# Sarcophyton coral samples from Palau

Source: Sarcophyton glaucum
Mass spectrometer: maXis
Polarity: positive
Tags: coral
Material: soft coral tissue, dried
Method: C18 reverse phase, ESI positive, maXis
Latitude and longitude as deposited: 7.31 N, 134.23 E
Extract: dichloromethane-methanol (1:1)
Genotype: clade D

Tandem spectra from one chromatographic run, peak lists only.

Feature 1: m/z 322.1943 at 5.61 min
119.0564 6
121.0727 9
133.0741 6
161.0490 11
170.0548 7
171.0707 33
180.0769 100
189.0830 77
198.0890 7
322.1946 37

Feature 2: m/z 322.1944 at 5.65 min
105.0399 8
119.0567 8
121.0722 7
161.0481 8
170.0560 6
171.0708 28
180.0768 100
189.0827 86
198.0891 10
322.1939 29

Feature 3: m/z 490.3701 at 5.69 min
86.0627 2
104.0759 55
105.0796 3
132.0750 18
133.0772 1
252.1290 1
313.2621 1
490.3701 100

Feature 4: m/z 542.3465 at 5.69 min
358.2999 58
359.3029 16
407.2795 14
408.2838 12
418.3232 69
419.3266 20
467.2999 16
482.3234 64
483.3272 26
542.3470 100

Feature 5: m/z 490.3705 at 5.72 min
72.9917 1
86.0625 2
104.0759 70
105.0788 5
132.0747 23
133.0778 1
313.2609 1
490.3705 100

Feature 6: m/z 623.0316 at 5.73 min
252.9727 12
325.2019 12
393.9647 17
413.9703 11
455.9825 19
475.9890 14
477.9852 28
540.0035 78
558.0157 28
623.0314 100

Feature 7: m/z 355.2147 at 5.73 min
105.0387 10
107.0526 11
121.0730 14
145.0749 10
147.0912 7
180.0732 8
181.0801 7
183.0957 11
353.1682 8
355.2148 100

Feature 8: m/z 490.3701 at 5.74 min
95.0533 2
104.0760 81
105.0792 4
132.0745 21
239.2191 6
257.2304 2
313.2611 15
314.2638 3
432.2525 3
490.3703 100

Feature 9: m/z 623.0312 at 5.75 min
154.9859 24
234.9604 14
252.9723 25
393.9636 19
455.9811 20
475.9897 17
477.9868 33
540.0034 77
558.0151 28
623.0319 100

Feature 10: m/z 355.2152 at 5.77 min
95.0545 7
107.0562 6
143.0581 8
159.0924 8
160.8972 5
161.1076 8
195.1020 5
314.2009 10
353.1635 6
355.2142 100

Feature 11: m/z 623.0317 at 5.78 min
154.9859 32
234.9597 21
252.9716 35
393.9641 22
455.9828 14
475.9898 16
477.9859 31
540.0046 75
558.0143 25
623.0319 100

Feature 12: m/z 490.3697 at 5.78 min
85.0674 2
104.0759 64
105.0795 4
132.0750 16
145.0750 2
313.2701 5
336.1420 3
432.2485 6
433.2561 3
490.3703 100

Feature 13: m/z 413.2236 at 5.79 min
107.0562 18
119.0564 12
131.0563 12
145.0754 20
159.0931 16
183.0948 12
353.1975 47
355.2151 100
356.2137 20
413.2197 18

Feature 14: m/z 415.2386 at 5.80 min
107.0561 8
109.0735 11
121.0721 9
133.0744 12
197.0261 9
353.1986 13
355.2134 75
356.2107 11
413.2227 22
415.2396 100

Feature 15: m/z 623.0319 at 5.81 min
154.9862 18
252.9723 18
393.9646 17
413.9709 12
455.9823 14
475.9898 16
477.9859 30
540.0039 77
558.0165 28
623.0317 100

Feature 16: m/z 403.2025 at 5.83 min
171.0941 11
233.0648 15
283.2513 100
284.2535 17
329.1589 12
341.2033 16
371.1747 61
372.1808 25
401.2270 25
403.2034 30

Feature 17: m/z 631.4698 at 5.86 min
325.2036 12
326.2066 3
327.2188 100
328.2228 22
329.2336 12
330.2378 2
345.2298 1

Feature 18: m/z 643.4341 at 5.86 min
264.2539 17
280.2488 8
325.2037 20
327.2184 100
328.2215 24
329.2331 19
339.1833 26
341.1990 26
502.4943 20
520.5057 29

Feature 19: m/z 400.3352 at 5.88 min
84.9943 100
85.9978 5
105.0384 4
144.0762 16
145.0748 5
151.0886 5
159.0936 5
239.2190 6
341.2597 18
400.3345 80

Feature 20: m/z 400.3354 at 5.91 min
84.9940 100
85.9980 4
144.0767 23
239.2197 4
283.2498 4
339.1853 6
341.2580 21
342.2640 5
398.2665 5
400.3338 89

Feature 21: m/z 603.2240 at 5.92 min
498.2013 58
499.2092 67
500.2136 21
520.2097 9
527.2065 66
528.2104 32
529.1835 11
543.2065 11
544.2076 15
603.2239 100

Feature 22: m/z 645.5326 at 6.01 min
264.2544 76
280.2497 28
327.2183 100
339.1816 22
500.4825 17
502.4960 94
503.4990 37
518.4921 18
520.5068 99
521.5122 44

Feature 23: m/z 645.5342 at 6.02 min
264.2542 71
280.2497 33
327.2185 94
328.2213 21
341.1973 25
502.4962 92
503.4986 42
518.4894 21
520.5052 100
521.5088 50

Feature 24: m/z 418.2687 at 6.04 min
136.0461 3
150.0640 8
155.9847 2
218.1333 21
219.1389 6
286.2029 4
354.2674 48
355.2716 11
403.2433 4
418.2683 100

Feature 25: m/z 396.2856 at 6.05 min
81.0350 9
108.0174 40
109.0692 9
123.0882 19
196.1488 20
208.1503 22
264.2175 17
276.2163 8
332.2844 100
333.2882 22

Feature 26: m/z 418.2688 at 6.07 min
136.0467 3
150.0638 7
198.0376 3
218.1337 22
219.1397 6
286.2003 3
354.2673 45
355.2713 12
403.2455 5
418.2686 100

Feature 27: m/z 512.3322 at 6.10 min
75.0080 22
85.0663 14
88.0064 39
98.9521 100
106.0191 26
154.9856 95
172.9987 41
327.3116 28
328.3183 15
425.2986 35

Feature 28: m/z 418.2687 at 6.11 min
150.0629 8
154.0434 5
218.1333 37
219.1438 6
286.1983 6
354.2657 51
355.2718 10
357.1631 8
403.2436 9
418.2677 100

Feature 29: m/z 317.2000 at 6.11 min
105.0386 61
107.0552 75
119.0573 62
131.0591 57
133.0746 78
145.0753 100
157.0768 53
159.0925 68
161.0719 57
171.0939 72

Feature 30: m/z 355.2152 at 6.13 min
81.0375 3
91.0236 4
105.0371 3
107.0520 3
145.0789 4
159.0942 3
183.1014 3
293.1818 3
353.2020 8
355.2143 100

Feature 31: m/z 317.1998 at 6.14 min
105.0391 100
107.0550 69
119.0565 75
133.0734 79
145.0759 62
147.0909 43
157.0782 64
159.0946 44
161.0711 71
197.1131 53

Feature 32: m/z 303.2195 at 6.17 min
105.0397 85
107.0552 72
109.0710 62
119.0570 85
121.0729 66
145.0767 100
147.0908 63
159.0930 61
163.0891 74
175.0893 69

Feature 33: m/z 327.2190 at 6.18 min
105.0406 14
107.0531 16
119.0558 15
145.0760 14
157.0775 18
159.0869 17
173.1095 15
183.0953 17
325.2038 16
327.2197 100

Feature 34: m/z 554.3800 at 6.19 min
86.0628 8
104.0759 56
124.9721 19
181.0036 24
184.0523 29
240.0836 54
258.0955 100
259.0981 11
520.3734 52
521.3782 13

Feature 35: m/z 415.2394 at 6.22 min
157.0747 25
159.0911 33
185.1119 31
355.2151 100
356.2187 31
357.1629 45
371.1830 40
375.1791 26
397.3382 47
415.2371 65

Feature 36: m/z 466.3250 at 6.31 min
98.9521 2
154.9860 6
294.3033 100
295.3063 24
296.3086 2
312.3145 25
313.3185 6
392.2842 6
448.3130 5
466.3253 9

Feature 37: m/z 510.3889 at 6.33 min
86.0625 11
98.9530 1
104.0759 100
105.0794 6
124.9716 20
166.0398 4
184.0521 78
185.0551 5
492.3794 2
510.3887 72

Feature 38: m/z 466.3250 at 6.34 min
98.9513 4
154.9866 6
294.3030 100
295.3062 22
296.3110 3
312.3151 24
313.3162 8
392.2837 6
448.3102 7
466.3259 9

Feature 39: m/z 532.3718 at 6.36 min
86.0625 4
104.0758 23
105.0787 2
146.9565 6
429.2697 2
473.2960 100
474.2997 26
475.3021 4
492.3788 2
532.3721 14

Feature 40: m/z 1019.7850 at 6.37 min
104.0756 21
355.2166 2
473.2964 3
510.3889 100
511.3920 29
512.3945 5
524.4036 2
532.3724 6
533.3685 2
1019.7831 14

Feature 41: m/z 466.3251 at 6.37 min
154.9855 6
294.3032 100
295.3052 25
296.3106 4
312.3141 24
313.3175 4
392.2866 10
448.3108 3
449.3151 3
466.3252 11

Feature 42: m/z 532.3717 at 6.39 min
86.0618 3
104.0762 21
105.0783 2
146.9552 7
184.0515 2
429.2671 2
473.2961 100
474.2991 28
475.3053 4
532.3726 13

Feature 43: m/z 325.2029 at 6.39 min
105.0380 13
107.0550 9
119.0552 13
145.0768 20
155.0619 17
159.0895 13
169.0769 9
171.0966 9
183.1022 9
325.2021 100

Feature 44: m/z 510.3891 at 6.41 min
86.0625 13
98.9526 2
104.0759 100
105.0790 9
124.9716 21
166.0400 4
184.0519 75
185.0555 5
492.3763 2
510.3884 61

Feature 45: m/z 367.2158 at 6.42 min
91.0200 14
105.0391 15
119.0568 12
133.0734 12
143.0615 11
147.0901 12
159.0934 15
173.1111 10
324.3150 100
367.2138 36

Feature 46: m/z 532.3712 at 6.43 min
86.0632 7
104.0760 20
146.9558 7
161.1119 2
411.2540 2
429.2645 2
473.2965 100
474.2998 27
475.2949 5
532.3766 17

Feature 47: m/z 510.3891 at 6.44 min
86.0623 13
98.9522 2
104.0761 100
105.0797 7
124.9719 21
166.0402 4
181.0054 2
184.0520 74
185.0542 5
510.3885 57

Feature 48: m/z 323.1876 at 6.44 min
81.0331 5
95.0529 5
133.0767 5
143.0612 5
147.0521 6
149.0695 5
161.1132 6
175.1243 5
226.0414 6
323.1869 100

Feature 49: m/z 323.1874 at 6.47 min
81.0359 3
93.0379 2
111.0488 2
119.0562 4
133.0736 3
135.0907 3
145.0763 2
213.1464 3
282.3041 2
323.1862 100

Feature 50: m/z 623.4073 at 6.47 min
323.1875 100
324.1909 22
325.1959 3
341.1990 21
342.2022 5
540.0039 2

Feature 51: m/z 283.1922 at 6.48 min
105.0387 40
131.0598 35
133.0740 41
143.0594 36
145.0749 35
147.0906 36
157.0772 55
159.0933 40
171.0939 41
283.1918 100

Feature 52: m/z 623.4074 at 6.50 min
323.1874 100
324.1908 23
325.2000 7
327.2186 5
341.1981 23
342.2024 5
393.9648 4
477.9829 6
540.0042 16
558.0161 5

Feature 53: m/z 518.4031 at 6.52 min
72.9932 1
86.0630 1
104.0757 47
105.0800 2
131.0588 1
132.0749 13
133.0768 2
280.2491 1
391.1655 1
518.4019 100

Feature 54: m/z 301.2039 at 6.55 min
105.0388 57
107.0547 73
119.0570 75
121.0729 67
133.0744 58
145.0757 100
157.0770 64
159.0931 60
163.0884 56
173.0738 91

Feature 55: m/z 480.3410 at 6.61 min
98.0648 4
98.9528 4
154.9858 7
308.3200 100
309.3227 24
326.3317 15
327.3353 4
406.3009 4
462.3303 4
480.3412 10

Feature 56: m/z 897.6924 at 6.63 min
93.0215 25
184.0504 6
299.2893 10
317.2938 100
318.2967 28
391.2766 8
396.3135 6
471.3213 19
472.3269 7
545.2559 7

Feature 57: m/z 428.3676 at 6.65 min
84.9942 83
85.9979 3
95.0526 2
144.0759 13
267.2538 5
285.2653 1
311.2833 2
369.2911 19
370.2944 5
428.3671 100

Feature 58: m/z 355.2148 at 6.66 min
105.0381 4
111.0146 3
133.0726 2
163.0573 3
181.0783 2
230.1247 2
310.3345 100
311.3377 26
353.1599 3
355.2150 92

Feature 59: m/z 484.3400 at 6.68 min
136.0469 3
146.9835 13
150.0643 3
360.3148 34
361.3175 9
409.2922 15
410.2974 10
411.2983 3
440.2834 2
484.3398 100

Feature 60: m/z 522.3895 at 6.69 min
86.0624 17
104.0758 73
105.0798 7
124.9716 30
166.0396 7
181.0046 24
184.0519 100
240.0827 29
483.3409 18
522.3888 98
